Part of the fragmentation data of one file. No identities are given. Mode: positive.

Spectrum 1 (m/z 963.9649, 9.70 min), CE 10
intense [over 40%] at m/z 963.964.

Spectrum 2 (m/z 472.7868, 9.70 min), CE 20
intense [over 40%] at m/z 400.250,472.787.
moderate [10 to 40%] at m/z 171.113,172.097,189.123,315.197,342.202,378.728,400.751,408.763,463.781,464.283.
faint [up to 10%] at m/z 154.086,299.160,306.191,315.698,379.230,399.758,401.252,409.264,433.266,464.784.

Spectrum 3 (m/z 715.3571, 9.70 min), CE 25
intense [over 40%] at m/z 239.114,352.198,423.235.
moderate [10 to 40%] at m/z 195.088,350.182,353.201.
faint [up to 10%] at m/z 166.061,167.093,211.119,222.087,240.118,334.187,416.262,424.238,545.304,715.357.

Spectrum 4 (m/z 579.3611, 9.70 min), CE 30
intense [over 40%] at m/z 154.086,171.113,172.097.
moderate [10 to 40%] at m/z 215.139,232.165,342.202,385.244,400.250,421.771,433.265,485.303.
faint [up to 10%] at m/z 173.100,189.123,214.155,359.229,367.234,384.260,422.273,476.306,485.805,512.308,570.356.

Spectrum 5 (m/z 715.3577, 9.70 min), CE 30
intense [over 40%] at m/z 239.114,352.198.
moderate [10 to 40%] at m/z 167.093,195.088,222.088,350.182,423.235.
faint [up to 10%] at m/z 110.072,166.061,211.119,221.104,240.118,251.150,334.188,353.201,416.261,545.304.

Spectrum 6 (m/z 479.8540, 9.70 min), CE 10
intense [over 40%] at m/z 479.854.
faint [up to 10%] at m/z 476.448,477.052.

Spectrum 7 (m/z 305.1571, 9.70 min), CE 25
intense [over 40%] at m/z 305.157.

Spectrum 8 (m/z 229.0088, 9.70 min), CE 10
intense [over 40%] at m/z 229.009.
moderate [10 to 40%] at m/z 186.007,189.016,195.013.
faint [up to 10%] at m/z 105.034,139.112,149.023,186.956,187.010,188.004,196.016,197.009,204.018,204.051,205.053,206.048,210.998,222.061,223.063,224.059.

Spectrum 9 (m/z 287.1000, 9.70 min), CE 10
intense [over 40%] at m/z 287.100.
moderate [10 to 40%] at m/z 240.910,247.012,265.023.
faint [up to 10%] at m/z 86.096,186.991,201.007,204.889,219.017,222.899,222.919,241.002,245.983,247.085,258.921,259.085,263.865,263.890,263.907,263.926,264.873,282.883.

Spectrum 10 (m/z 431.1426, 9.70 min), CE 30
intense [over 40%] at m/z 241.002,265.116.
moderate [10 to 40%] at m/z 105.034,110.072,152.032,189.016,211.977,222.992.
faint [up to 10%] at m/z 70.065,86.097,193.966,198.970,216.980,242.005,256.948,265.013,266.120,283.023,283.114,300.981,386.997,405.007.

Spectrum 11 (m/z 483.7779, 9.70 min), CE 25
intense [over 40%] at m/z 342.202,483.778.
moderate [10 to 40%] at m/z 154.086,171.113,172.097,343.205,411.240.
faint [up to 10%] at m/z 189.123,263.159,326.188,352.700,364.184,389.720,398.233,419.752,433.266,455.248,474.772.

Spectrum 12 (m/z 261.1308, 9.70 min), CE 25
intense [over 40%] at m/z 261.131.
faint [up to 10%] at m/z 237.908.

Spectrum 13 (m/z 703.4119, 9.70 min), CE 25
intense [over 40%] at m/z 703.411.
faint [up to 10%] at m/z 154.086,171.113,172.096,184.073,215.139,333.143,342.201,378.966,519.364,640.464.

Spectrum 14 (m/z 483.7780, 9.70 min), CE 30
intense [over 40%] at m/z 154.086,172.097,352.701.
moderate [10 to 40%] at m/z 263.160,342.202,353.203,398.233,483.778.
faint [up to 10%] at m/z 155.090,171.113,173.100,285.142,324.192,326.188,343.206,343.697,353.704,398.733,411.241,411.742,455.246.

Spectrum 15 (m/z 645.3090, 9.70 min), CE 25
intense [over 40%] at m/z 316.187.
moderate [10 to 40%] at m/z 70.065,185.092,387.224.
faint [up to 10%] at m/z 86.097,110.072,116.071,157.097,169.097,219.134,259.092,298.176,312.119,317.190,330.130.

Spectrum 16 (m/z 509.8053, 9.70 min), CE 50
intense [over 40%] at m/z 154.086.
moderate [10 to 40%] at m/z 171.113,172.097,196.145,197.128.
faint [up to 10%] at m/z 118.086,153.102,155.089,184.121,214.155,246.134,367.234.

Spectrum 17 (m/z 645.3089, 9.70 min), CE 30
intense [over 40%] at m/z 70.065,185.092,316.187.
moderate [10 to 40%] at m/z 110.071,157.097,169.097,219.134,259.092,387.224.
faint [up to 10%] at m/z 84.081,86.097,116.071,129.102,141.102,167.082,201.124,231.098,241.082,256.129,267.109,298.176,317.190.

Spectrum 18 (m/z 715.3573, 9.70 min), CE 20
intense [over 40%] at m/z 239.114,352.198,423.235,715.357.
faint [up to 10%] at m/z 189.016,195.088,211.120,222.088,240.118,350.182,353.201,416.262,424.238,545.305,664.834.

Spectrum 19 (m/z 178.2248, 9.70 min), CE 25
intense [over 40%] at m/z 56.965.
moderate [10 to 40%] at m/z 55.935,80.050,81.070,90.972,91.054,95.086,105.070,114.972,119.086,123.001,132.006,132.081,140.985,150.092,160.076,161.107.
faint [up to 10%] at m/z 67.054,79.054,93.070,136.076,150.066.

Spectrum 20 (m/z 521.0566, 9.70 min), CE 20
intense [over 40%] at m/z 355.030.
moderate [10 to 40%] at m/z 356.032,373.040.
faint [up to 10%] at m/z 264.269,311.040,329.051,337.019,372.079,374.043,502.498.

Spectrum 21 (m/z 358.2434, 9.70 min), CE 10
intense [over 40%] at m/z 327.201,358.243.
faint [up to 10%] at m/z 89.060,133.086,229.155,259.056,265.252,328.205,335.116,339.289,341.305,353.126.

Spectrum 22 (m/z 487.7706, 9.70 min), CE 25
intense [over 40%] at m/z 72.080,233.095,261.090.
moderate [10 to 40%] at m/z 129.102,167.081,171.149,185.092,186.123,199.144,243.080,257.160,260.160,314.153,342.148,360.159,370.245,445.277.
faint [up to 10%] at m/z 147.076,356.229,413.222,441.216,469.314.

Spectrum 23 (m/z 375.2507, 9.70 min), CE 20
intense [over 40%] at m/z 375.250.
faint [up to 10%] at m/z 72.079,80.947,82.943,132.986,135.002,245.924,263.935,280.991,284.890,292.926,310.898,310.937,333.852,334.158,335.166.

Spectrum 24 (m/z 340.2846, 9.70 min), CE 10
intense [over 40%] at m/z 340.284.
faint [up to 10%] at m/z 209.981,317.010.

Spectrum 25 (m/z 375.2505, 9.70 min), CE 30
intense [over 40%] at m/z 375.250.
faint [up to 10%] at m/z 72.079,80.947,82.943,84.958,90.975,132.986,135.002,203.902,217.929,221.913,224.939,230.916,232.928,249.109,250.938,254.888,256.888,264.872,264.931,333.852,335.167.

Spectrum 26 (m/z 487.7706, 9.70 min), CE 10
intense [over 40%] at m/z 487.770.
moderate [10 to 40%] at m/z 261.090,360.158,441.216,445.277,478.765.
faint [up to 10%] at m/z 72.080,147.076,233.095,260.160,308.195,314.153,342.148,357.729,361.162,388.255,413.222,442.220,446.280,459.227,479.267,479.767.

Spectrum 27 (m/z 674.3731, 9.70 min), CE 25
intense [over 40%] at m/z 674.373.
faint [up to 10%] at m/z 129.100,175.117,216.133,303.165,398.239,416.249,530.804,531.305,549.788,616.351,616.685,617.020,623.843,624.345,645.362,645.696,646.387,668.370,668.702,669.035,669.368.

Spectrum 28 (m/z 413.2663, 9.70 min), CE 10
intense [over 40%] at m/z 413.266.
moderate [10 to 40%] at m/z 372.011.
faint [up to 10%] at m/z 371.007,373.013,389.018,390.021,391.023.

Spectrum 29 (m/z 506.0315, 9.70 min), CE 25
intense [over 40%] at m/z 506.031.
moderate [10 to 40%] at m/z 159.090,459.246,488.257,488.319,501.529,501.779,502.030.
faint [up to 10%] at m/z 60.043,86.095,129.101,130.064,288.203,401.287,416.230,449.914,450.248,459.914,482.253,482.587,488.591,502.279.

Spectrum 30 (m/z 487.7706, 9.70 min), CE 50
intense [over 40%] at m/z 72.080,129.102,185.092.
moderate [10 to 40%] at m/z 56.049,84.080,147.076,167.081,186.123,233.095.
faint [up to 10%] at m/z 55.054,84.044,86.096,102.054,104.052,130.049,130.105,171.149,257.160,260.160,261.090,281.197,370.245.

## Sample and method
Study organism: Homo sapiens
Dataset: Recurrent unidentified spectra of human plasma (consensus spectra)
